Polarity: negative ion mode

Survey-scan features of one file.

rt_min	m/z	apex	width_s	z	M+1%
17.39	201.805	2.0e1	3	-	-
17.39	888.139	1.7e1	6	-	-
17.40	277.144	2.4e1	8	-	-
17.40	169.836	2.2e1	11	-	-
17.41	909.636	5.7e1	3	-	-
17.41	924.656	4.8e1	2	-	-
17.41	958.687	4.7e1	11	-	-
17.41	528.438	3.5e1	3	-	-
17.41	966.655	2.5e1	5	-	-
17.42	927.651	3.8e1	5	-	-
17.42	835.594	2.3e1	4	-	-
17.43	735.547	6.3e1	6	-	-
17.44	891.647	5.3e1	4	-	-
17.44	956.677	4.2e1	6	-	-
17.44	913.648	5.8e1	4	-	-
17.44	1023.738	3.6e1	5	-	-
17.45	495.322	5.7e1	5	-	-
17.45	144.924	3.6e1	12	-	-
17.45	973.671	2.8e1	4	-	-
17.45	963.672	2.3e1	3	-	-
17.46	909.648	5.8e1	5	-	-
17.46	574.423	3.9e1	5	-	-
17.46	486.283	1.8e1	3	-	-
17.47	926.645	3.3e1	8	-	-
17.47	906.659	3.2e1	3	-	-
17.47	1037.725	2.6e1	4	-	-
17.47	1065.740	1.6e1	6	-	-
17.48	695.536	6.4e1	11	-	-
17.48	164.834	3.6e1	3	-	-
17.48	848.612	3.1e1	3	-	-
17.48	994.704	2.4e1	8	-	-
17.48	678.496	1.3e1	4	-	-
17.49	788.570	6.0e1	3	-	-
17.49	1021.703	5.9e1	11	-	-
17.49	801.578	4.9e1	5	1	47
17.49	725.551	4.4e1	5	-	-
17.49	956.658	3.5e1	3	-	-
17.49	696.517	2.7e1	5	-	-
17.50	766.600	6.1e1	7	-	-
17.50	955.659	3.0e1	4	-	-
17.50	702.504	1.5e1	4	-	-
17.50	803.566	6.3e1	4	-	-
17.50	735.558	6.1e1	4	-	-
17.50	987.591	4.5e1	5	-	-
17.50	747.573	4.4e1	5	-	-
17.50	935.650	4.0e1	5	-	-
17.50	928.677	3.9e1	5	-	-
17.50	877.645	3.3e1	6	-	-
17.50	395.264	2.1e1	5	-	-
17.50	1019.704	1.7e1	5	-	-
17.50	770.584	1.6e1	5	-	-
17.51	482.338	5.7e1	11	-	-
17.51	715.514	5.6e1	4	-	-
17.51	907.643	4.6e1	6	-	-
17.51	908.673	3.9e1	8	-	-
17.51	967.667	3.8e1	3	-	-
17.51	168.835	3.6e1	5	-	-
17.51	872.648	3.5e1	6	-	-
17.51	597.495	3.4e1	5	-	-
17.51	910.620	3.2e1	3	-	-
17.51	971.683	3.1e1	4	-	-
17.51	950.678	2.2e1	4	-	-
17.51	153.868	2.1e1	8	-	-
17.51	599.408	2.0e1	5	-	-
17.51	651.490	1.8e1	5	-	-
17.52	843.611	4.6e1	4	-	-
17.52	938.646	4.4e1	4	-	-
17.52	1022.713	4.0e1	7	-	-
17.52	200.854	3.9e1	17	-	-
17.52	174.830	3.1e1	5	-	-
17.52	954.657	3.0e1	7	-	-
17.52	496.332	2.4e1	6	-	-
17.53	946.665	6.0e1	12	-	-
17.53	118.902	3.4e1	7	-	-
17.53	1001.619	3.0e1	5	-	-
17.54	957.665	5.6e1	4	-	-
17.54	816.592	5.4e1	3	-	-
17.54	958.682	4.7e1	9	-	-
17.54	848.599	4.6e1	4	-	-
17.54	914.651	4.3e1	3	-	-
17.55	805.610	4.7e1	5	-	-
17.55	796.587	4.6e1	3	-	-
17.55	172.830	4.3e1	9	-	-
17.55	693.524	4.0e1	7	-	-
17.55	679.518	3.4e1	7	-	-
17.55	483.342	2.9e1	5	-	-
17.55	757.580	2.8e1	6	-	-
17.55	607.456	1.9e1	4	-	-
17.55	948.620	1.9e1	3	-	-
17.55	827.597	5.7e1	5	-	-
17.55	773.568	5.4e1	8	-	-
17.55	987.630	4.7e1	4	1	63
17.55	468.326	4.2e1	9	-	-
17.55	164.837	3.9e1	6	-	-
17.55	802.587	3.5e1	5	-	-
17.55	979.663	2.7e1	4	-	-
17.56	876.654	4.2e1	7	-	-
17.56	927.640	4.2e1	5	-	-
17.56	234.818	3.7e1	10	-	-
17.56	771.568	2.7e1	5	-	-
17.56	928.656	2.7e1	5	-	-
17.57	939.646	5.1e1	6	-	-
17.57	117.924	4.3e1	3	-	-
17.57	966.636	2.2e1	4	-	-
17.58	985.602	5.3e1	5	-	-
17.58	952.667	4.5e1	3	-	-
17.58	1037.705	3.9e1	2	-	-
17.58	1051.718	2.9e1	4	-	-
17.58	682.513	2.9e1	3	-	-
17.59	1036.717	3.9e1	5	-	-
17.59	599.428	3.8e1	4	-	-
17.59	844.587	3.1e1	4	-	-
17.59	809.625	2.5e1	4	-	-
17.59	583.440	2.3e1	3	-	-
17.59	716.485	2.1e1	5	-	-
17.60	643.445	5.6e1	6	-	-
17.60	169.835	3.6e1	7	-	-
17.60	955.640	3.4e1	2	-	-
17.61	993.699	4.5e1	7	-	-
17.61	169.832	3.3e1	9	-	-
17.61	977.654	2.8e1	4	-	-
17.61	912.659	2.5e1	6	-	-
17.61	661.545	2.3e1	5	-	-
17.61	127.898	2.3e1	4	-	-
17.61	687.518	6.2e1	11	-	-
17.61	910.635	3.3e1	5	-	-
17.61	409.281	1.9e1	4	-	-
17.62	225.799	6.2e1	9	-	-
17.62	725.557	5.8e1	6	-	-
17.62	574.441	5.1e1	4	-	-
17.62	485.285	5.0e1	2	-	-
17.62	953.644	4.3e1	6	-	-
17.62	703.502	3.9e1	4	-	-
17.62	908.650	3.3e1	12	-	-
17.62	982.611	2.8e1	4	-	-
17.63	712.538	5.4e1	5	-	-
17.63	763.551	3.8e1	5	-	-
17.64	940.648	4.6e1	8	-	-
17.64	779.604	2.8e1	5	-	-
17.64	668.508	2.3e1	5	-	-
17.65	906.673	4.4e1	8	-	-
17.66	627.457	5.0e1	8	-	-
17.66	739.550	4.7e1	5	-	-
17.66	829.610	5.4e1	10	-	-
17.66	949.649	4.8e1	6	-	-
17.66	581.439	3.6e1	4	-	-
17.66	1029.616	3.0e1	5	-	-
17.66	575.536	2.6e1	3	-	-
17.67	495.326	5.7e1	3	-	-
17.67	628.459	3.4e1	8	-	-
17.67	482.338	3.3e1	4	-	-
17.67	132.903	2.5e1	4	-	-
17.68	653.525	4.8e1	6	-	-
17.68	985.628	4.1e1	3	-	-
17.68	496.338	3.2e1	7	-	-
17.68	293.181	2.8e1	11	-	-
17.68	954.650	2.4e1	6	-	-
17.69	925.660	6.2e1	5	-	-
17.69	723.557	6.1e1	3	-	-
17.69	805.599	6.1e1	9	-	-
17.69	727.504	5.5e1	7	-	-
17.69	693.540	4.1e1	6	-	-
17.69	854.618	2.4e1	3	-	-
17.70	799.578	6.1e1	10	-	-
17.70	897.635	5.9e1	9	1	74
17.70	714.501	5.3e1	5	-	-
17.70	959.655	5.3e1	4	-	-
17.70	775.579	5.0e1	6	-	-
17.70	1022.719	4.8e1	8	-	-
17.70	774.581	4.8e1	5	-	-
17.70	798.589	4.1e1	5	-	-
17.70	117.923	3.8e1	10	-	-
17.70	967.654	3.8e1	3	-	-
17.70	760.534	3.8e1	6	-	-
17.70	101.932	3.8e1	19	-	-
17.70	453.328	3.6e1	3	-	-
17.70	722.541	3.3e1	5	-	-
17.70	980.675	3.1e1	8	-	-
17.70	912.654	3.1e1	2	-	-
17.70	200.855	3.0e1	7	-	-
17.70	164.836	2.7e1	6	-	-
17.70	970.654	2.0e1	4	-	-
17.71	686.506	6.3e1	5	-	-
17.71	799.590	6.2e1	4	-	-
17.71	934.658	6.0e1	11	-	-
17.71	816.593	5.7e1	9	-	-
17.71	848.623	4.1e1	4	-	-
17.71	827.587	3.9e1	5	-	-
17.71	963.665	3.2e1	7	-	-
17.71	826.593	2.3e1	4	-	-
17.72	898.657	4.7e1	3	-	-
17.72	947.672	4.7e1	3	-	-
17.72	703.515	4.4e1	4	-	-
17.72	579.431	3.6e1	7	-	-
17.72	757.578	3.6e1	7	-	-
17.72	971.667	3.5e1	6	-	-
17.72	438.351	2.8e1	4	-	-
17.72	972.688	2.8e1	4	-	-
17.72	199.805	6.0e1	10	-	-
17.72	797.605	5.0e1	10	-	-
17.72	615.412	3.2e1	3	-	-
17.73	897.647	5.1e1	4	-	-
17.73	981.634	4.5e1	7	-	-
17.73	761.557	4.3e1	3	-	-
17.73	657.524	4.1e1	5	-	-
17.73	1036.704	3.5e1	6	-	-
17.73	986.606	2.8e1	5	-	-
17.73	638.519	2.8e1	6	-	-
17.73	571.491	2.4e1	3	-	-
17.74	735.559	6.2e1	4	-	-
17.74	876.668	3.5e1	7	-	-
17.74	1023.724	3.2e1	4	-	-
17.74	925.225	1.8e1	4	-	-
17.75	883.649	5.3e1	7	-	-
17.75	168.838	4.1e1	15	-	-
17.75	791.581	3.9e1	9	-	-
17.75	749.558	3.9e1	6	-	-
17.75	960.644	3.6e1	5	-	-
17.75	855.597	3.6e1	5	-	-
17.76	452.336	5.4e1	5	-	-
17.76	927.661	5.1e1	4	-	-
17.76	777.613	4.2e1	5	-	-
17.76	468.330	2.9e1	5	-	-
17.77	939.646	6.3e1	7	-	-
17.77	796.600	6.1e1	7	-	-
17.77	1035.718	5.1e1	7	-	-
17.77	891.645	4.7e1	3	-	-
17.77	985.603	3.7e1	4	-	-
17.77	577.436	3.1e1	3	-	-
17.77	786.604	2.1e1	5	-	-
17.77	438.343	2.4e1	4	-	-
17.78	980.698	3.3e1	3	-	-
17.79	949.665	5.6e1	5	-	-
17.79	144.922	2.8e1	6	-	-
17.79	174.831	2.6e1	3	-	-
17.82	147.904	5.8e1	3	-	-
17.86	165.841	2.4e1	5	-	-
17.86	118.898	2.0e1	2	-	-
17.88	271.739	6.3e1	3	-	-
17.88	374.632	2.1e1	3	-	-
17.88	248.769	1.6e1	3	-	-
17.89	232.776	1.9e1	5	-	-
17.90	129.870	3.1e1	4	-	-
17.91	116.927	6.3e1	6	-	-
17.91	242.799	3.1e1	6	-	-
17.91	157.861	2.7e1	5	-	-
17.91	124.887	1.7e1	4	-	-
17.92	112.987	3.1e1	3	-	-
17.93	208.836	3.3e1	3	-	-
17.93	180.857	3.3e1	4	-	-
17.93	122.894	2.2e1	6	-	-
17.93	115.920	2.1e1	5	-	-
17.94	253.835	6.1e1	10	-	-
17.94	207.831	5.2e1	9	-	-
17.94	289.794	4.7e1	5	-	-
17.94	172.872	4.2e1	4	-	-
17.94	252.826	4.2e1	2	-	-
17.94	550.645	2.7e1	5	-	-
17.94	706.584	2.7e1	4	-	-
17.94	114.945	1.6e1	9	-	-
17.94	138.871	5.9e1	8	-	-
17.95	145.927	3.7e1	4	-	-
17.95	182.861	3.0e1	3	-	-
17.95	689.605	2.0e1	5	-	-
17.95	675.600	2.0e1	5	-	-
17.95	190.875	1.7e1	5	-	-
17.95	461.788	1.4e1	4	-	-
17.96	515.674	2.9e1	4	-	-
17.96	277.779	2.2e1	4	-	-
17.96	303.860	1.9e1	6	-	-
17.97	252.829	4.2e1	7	-	-
17.97	135.901	3.6e1	9	-	-
17.97	517.672	2.5e1	6	-	-
17.98	208.840	3.0e1	4	-	-
17.98	716.603	2.8e1	6	-	-
17.98	421.795	1.8e1	6	-	-
17.98	425.688	1.6e1	5	-	-
17.98	344.818	1.4e1	4	-	-
17.98	743.567	1.3e1	3	-	-
17.99	138.906	3.0e1	6	-	-
17.99	209.833	2.5e1	6	-	-
17.99	130.883	2.1e1	3	-	-
17.99	117.931	1.8e1	4	-	-
17.99	326.824	3.4e1	4	-	-
17.99	469.779	3.2e1	7	-	-
17.99	794.509	2.0e1	5	-	-
17.99	295.823	1.7e1	4	-	-
17.99	183.016	1.3e1	4	-	-
17.99	595.637	1.1e1	4	-	-
18.00	217.859	5.6e1	7	-	-
18.00	352.852	3.5e1	9	-	-
18.00	414.751	3.1e1	5	-	-
18.00	422.766	1.7e1	4	-	-
18.01	453.773	4.3e1	8	-	-
18.01	172.870	3.6e1	4	-	-
18.01	188.896	2.1e1	2	-	-
18.01	703.622	1.1e1	4	-	-
18.02	218.866	5.8e1	11	-	-
18.02	671.628	3.1e1	5	-	-
18.02	755.566	2.3e1	4	-	-
18.02	804.539	1.8e1	4	-	-
18.02	800.555	1.6e1	4	-	-
18.03	570.708	5.6e1	11	-	-
18.03	424.773	4.0e1	9	-	-
18.03	537.708	2.7e1	8	-	-
18.03	523.680	2.3e1	5	-	-
18.03	687.620	2.3e1	6	-	-
18.03	490.708	1.3e1	3	-	-
18.03	522.702	1.0e1	7	-	-
18.04	420.785	3.5e1	6	-	-
18.04	103.919	2.7e1	17	-	-
18.04	129.878	2.6e1	3	-	-
18.04	639.641	1.8e1	3	-	-
18.04	607.652	1.7e1	3	-	-
18.05	174.877	4.3e1	20	-	-
18.05	615.692	3.3e1	7	-	-
18.05	290.796	2.1e1	4	-	-
18.05	521.717	1.9e1	4	-	-
18.05	425.709	1.7e1	6	-	-
18.06	714.593	2.0e1	7	-	-
18.06	697.578	1.6e1	4	-	-
18.07	469.774	3.8e1	3	-	-
18.07	364.791	3.3e1	10	-	-
18.07	414.768	2.0e1	4	-	-
18.07	182.900	1.8e1	4	-	-
18.07	380.784	1.7e1	4	-	-
18.07	140.870	9.6e0	3	-	-
18.08	217.862	5.9e1	10	-	-
18.08	116.927	2.2e1	6	-	-
18.08	135.904	2.0e1	3	-	-
18.08	130.886	1.5e1	12	-	-
18.09	525.712	4.2e1	6	-	-
18.10	334.797	3.8e1	4	-	-
18.10	492.716	1.6e1	5	-	-
18.10	183.015	1.4e1	5	-	-
18.10	138.873	1.3e1	3	-	-
18.10	453.785	4.6e1	12	-	-
18.10	716.603	2.2e1	4	-	-
18.10	759.542	1.4e1	4	-	-
18.11	145.931	3.6e1	17	-	-
18.11	118.940	1.1e1	3	-	-
18.11	870.508	8.1e0	5	-	-
18.12	137.008	5.0e1	14	-	-
18.12	571.689	1.6e1	5	-	-
18.12	308.852	1.1e1	4	-	-
18.12	500.708	1.1e1	5	-	-
18.12	445.749	7.1e0	5	-	-
18.13	646.648	1.6e1	4	-	-
18.13	596.626	1.3e1	3	-	-
18.13	168.839	9.8e0	4	-	-
18.13	122.891	6.1e0	4	-	-
18.14	217.858	5.3e1	3	-	-
18.14	527.693	1.4e1	5	-	-
18.14	788.556	9.1e0	5	-	-
18.15	352.852	3.1e1	11	-	-
18.15	297.823	2.3e1	4	-	-
18.15	582.675	1.5e1	4	-	-
18.15	575.687	1.1e1	4	-	-
18.15	145.880	6.6e0	4	-	-
18.16	290.798	1.6e1	4	-	-
18.16	100.929	1.3e1	4	-	-
18.16	162.984	6.1e0	4	-	-
18.16	342.816	1.4e1	3	-	-
18.16	661.610	9.1e0	6	-	-
18.17	605.655	1.5e1	5	-	-
18.17	101.941	1.1e1	6	-	-
18.17	115.916	7.1e0	8	-	-
18.17	144.901	6.1e0	4	-	-
18.18	103.924	2.0e1	7	-	-
18.18	459.739	1.6e1	4	-	-
18.20	669.624	1.3e1	5	-	-
18.20	611.648	1.1e1	4	-	-
18.21	541.700	1.7e1	5	-	-
18.21	533.735	7.7e0	4	-	-
18.21	319.794	9.7e0	6	-	-
18.21	650.674	6.7e0	4	-	-
18.21	443.762	6.1e0	4	-	-
18.21	224.823	5.1e0	5	-	-
18.22	615.690	1.8e1	2	-	-
18.22	170.834	7.1e0	3	-	-
18.23	145.877	1.0e1	3	-	-
18.23	130.898	6.1e0	6	-	-
18.24	134.866	1.5e1	6	-	-
18.24	494.712	6.1e0	2	-	-
18.25	145.931	2.2e1	10	-	-
18.25	719.565	5.1e0	5	-	-
18.26	424.791	1.6e1	6	-	-
18.26	264.871	8.9e0	5	-	-
18.26	455.758	7.1e0	5	-	-
18.27	183.016	1.5e1	7	-	-
18.27	362.797	1.2e1	4	-	-
18.27	724.613	5.1e0	5	-	-
18.29	218.870	3.1e1	6	-	-
18.29	408.781	1.9e1	5	-	-
18.29	521.702	8.6e0	3	-	-
18.29	662.627	6.6e0	3	-	-
18.29	313.820	5.1e0	3	-	-
18.30	100.957	8.1e0	4	-	-
18.30	126.883	7.9e0	4	-	-
18.30	582.704	7.1e0	6	-	-
